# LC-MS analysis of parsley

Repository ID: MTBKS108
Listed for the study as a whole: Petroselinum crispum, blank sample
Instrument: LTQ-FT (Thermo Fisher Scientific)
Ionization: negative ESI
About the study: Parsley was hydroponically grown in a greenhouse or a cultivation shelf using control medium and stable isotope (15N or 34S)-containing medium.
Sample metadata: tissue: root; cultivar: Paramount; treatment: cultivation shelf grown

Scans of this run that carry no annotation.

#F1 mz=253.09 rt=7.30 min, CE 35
strong (>30%): 206.96

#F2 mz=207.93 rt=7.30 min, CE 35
strong (>30%): 145.92 163.87
medium (5-30%): 161.29 162.05 163.20

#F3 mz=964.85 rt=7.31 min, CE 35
strong (>30%): 877.51 955.68

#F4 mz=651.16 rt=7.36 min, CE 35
strong (>30%): 560.99 576.51 604.84 628.12
medium (5-30%): 606.98 623.54 624.59 633.77
weak (<5%): 586.94

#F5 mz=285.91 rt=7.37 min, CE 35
strong (>30%): 239.96
medium (5-30%): 241.94

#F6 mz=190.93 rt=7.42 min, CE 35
strong (>30%): 146.92

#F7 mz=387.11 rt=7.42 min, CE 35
strong (>30%): 341.07
weak (<5%): 368.85

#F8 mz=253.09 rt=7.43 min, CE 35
strong (>30%): 207.07
medium (5-30%): 209.04

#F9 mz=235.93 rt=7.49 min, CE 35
strong (>30%): 145.86
medium (5-30%): 191.92

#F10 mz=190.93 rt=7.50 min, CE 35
strong (>30%): 146.85

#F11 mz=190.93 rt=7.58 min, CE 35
strong (>30%): 146.88

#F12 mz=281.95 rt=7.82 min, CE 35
strong (>30%): 235.86
medium (5-30%): 238.22

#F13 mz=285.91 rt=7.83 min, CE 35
strong (>30%): 239.97
medium (5-30%): 242.03

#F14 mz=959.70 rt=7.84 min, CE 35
strong (>30%): 806.46 928.95
medium (5-30%): 913.56

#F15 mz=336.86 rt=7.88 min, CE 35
strong (>30%): 190.90 292.95
medium (5-30%): 146.91 220.95 252.93 269.05 290.08 291.05 319.07
weak (<5%): 263.09

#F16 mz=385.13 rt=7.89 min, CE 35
strong (>30%): 339.26
medium (5-30%): 361.37

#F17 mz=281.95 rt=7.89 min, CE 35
strong (>30%): 235.91
medium (5-30%): 237.99

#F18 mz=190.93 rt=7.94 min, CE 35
strong (>30%): 146.86

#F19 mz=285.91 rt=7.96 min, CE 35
strong (>30%): 239.95
medium (5-30%): 242.06

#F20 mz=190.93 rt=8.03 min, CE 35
strong (>30%): 146.92

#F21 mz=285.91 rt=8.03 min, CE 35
strong (>30%): 239.98
medium (5-30%): 241.99

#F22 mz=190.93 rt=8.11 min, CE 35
strong (>30%): 146.82

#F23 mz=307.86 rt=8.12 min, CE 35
strong (>30%): 263.83
medium (5-30%): 261.08 262.00

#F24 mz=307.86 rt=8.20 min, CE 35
strong (>30%): 263.81
medium (5-30%): 217.86 260.97

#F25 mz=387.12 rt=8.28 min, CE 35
strong (>30%): 341.16

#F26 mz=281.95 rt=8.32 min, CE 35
strong (>30%): 235.95
medium (5-30%): 237.92

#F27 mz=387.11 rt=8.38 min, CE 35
strong (>30%): 341.04
medium (5-30%): 369.05
weak (<5%): 343.05

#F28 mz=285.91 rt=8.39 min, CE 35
strong (>30%): 240.02
medium (5-30%): 241.93
weak (<5%): 198.05 267.86

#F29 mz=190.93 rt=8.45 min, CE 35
strong (>30%): 146.90

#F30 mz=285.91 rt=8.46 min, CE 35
strong (>30%): 239.93
medium (5-30%): 242.02

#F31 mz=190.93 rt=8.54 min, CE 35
strong (>30%): 146.85

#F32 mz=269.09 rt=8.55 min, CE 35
strong (>30%): 223.12 225.13
medium (5-30%): 148.85 227.32 241.04 250.85 269.08
weak (<5%): 197.04

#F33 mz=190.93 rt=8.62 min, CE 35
strong (>30%): 146.84

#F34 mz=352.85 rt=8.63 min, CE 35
strong (>30%): 262.84
medium (5-30%): 190.99 264.88 307.06 308.82

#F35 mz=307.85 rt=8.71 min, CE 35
strong (>30%): 263.83
medium (5-30%): 260.91
weak (<5%): 261.98

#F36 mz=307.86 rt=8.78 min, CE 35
strong (>30%): 263.88
weak (<5%): 261.95

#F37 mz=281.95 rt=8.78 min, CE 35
strong (>30%): 235.99
medium (5-30%): 237.86

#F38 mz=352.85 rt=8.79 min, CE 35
strong (>30%): 262.93
medium (5-30%): 190.77 264.86 280.68 306.90 309.06
weak (<5%): 218.91

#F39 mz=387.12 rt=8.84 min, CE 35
strong (>30%): 341.12
medium (5-30%): 368.93

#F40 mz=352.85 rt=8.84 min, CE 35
strong (>30%): 262.88 309.03
medium (5-30%): 190.92 218.80 264.93 306.91
weak (<5%): 308.34

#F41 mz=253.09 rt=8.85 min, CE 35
strong (>30%): 207.06
weak (<5%): 209.01

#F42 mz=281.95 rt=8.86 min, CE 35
strong (>30%): 235.93

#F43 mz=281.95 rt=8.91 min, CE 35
strong (>30%): 235.96
weak (<5%): 263.80

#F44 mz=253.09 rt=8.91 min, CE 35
strong (>30%): 206.95
medium (5-30%): 163.03 235.01

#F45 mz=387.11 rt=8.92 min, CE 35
strong (>30%): 341.07

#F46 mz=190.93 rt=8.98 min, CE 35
strong (>30%): 146.91

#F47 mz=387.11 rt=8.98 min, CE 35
strong (>30%): 341.08
medium (5-30%): 369.01

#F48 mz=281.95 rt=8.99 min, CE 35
strong (>30%): 235.99

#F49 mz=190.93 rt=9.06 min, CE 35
strong (>30%): 146.92

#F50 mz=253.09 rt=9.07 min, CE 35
strong (>30%): 207.06
medium (5-30%): 167.90
weak (<5%): 119.22

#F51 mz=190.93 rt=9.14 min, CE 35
strong (>30%): 146.90

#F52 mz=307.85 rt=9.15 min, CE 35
strong (>30%): 263.90
medium (5-30%): 260.81 262.00 262.99
weak (<5%): 217.80

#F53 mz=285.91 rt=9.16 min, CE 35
strong (>30%): 239.97
weak (<5%): 267.49

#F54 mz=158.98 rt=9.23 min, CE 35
strong (>30%): 114.89
medium (5-30%): 131.00

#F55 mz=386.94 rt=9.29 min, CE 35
strong (>30%): 272.98

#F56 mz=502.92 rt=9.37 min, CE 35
strong (>30%): 272.97 274.02 275.00 386.95 387.98 388.94
weak (<5%): 158.95

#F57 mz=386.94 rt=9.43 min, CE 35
strong (>30%): 272.94

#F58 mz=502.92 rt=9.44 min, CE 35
strong (>30%): 272.98 275.02 386.96 387.93 388.95
medium (5-30%): 274.01
weak (<5%): 158.99

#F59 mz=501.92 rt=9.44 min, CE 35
strong (>30%): 272.99 386.92 387.93
medium (5-30%): 274.01

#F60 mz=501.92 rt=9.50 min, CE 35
strong (>30%): 273.00 386.94 388.00
medium (5-30%): 274.03
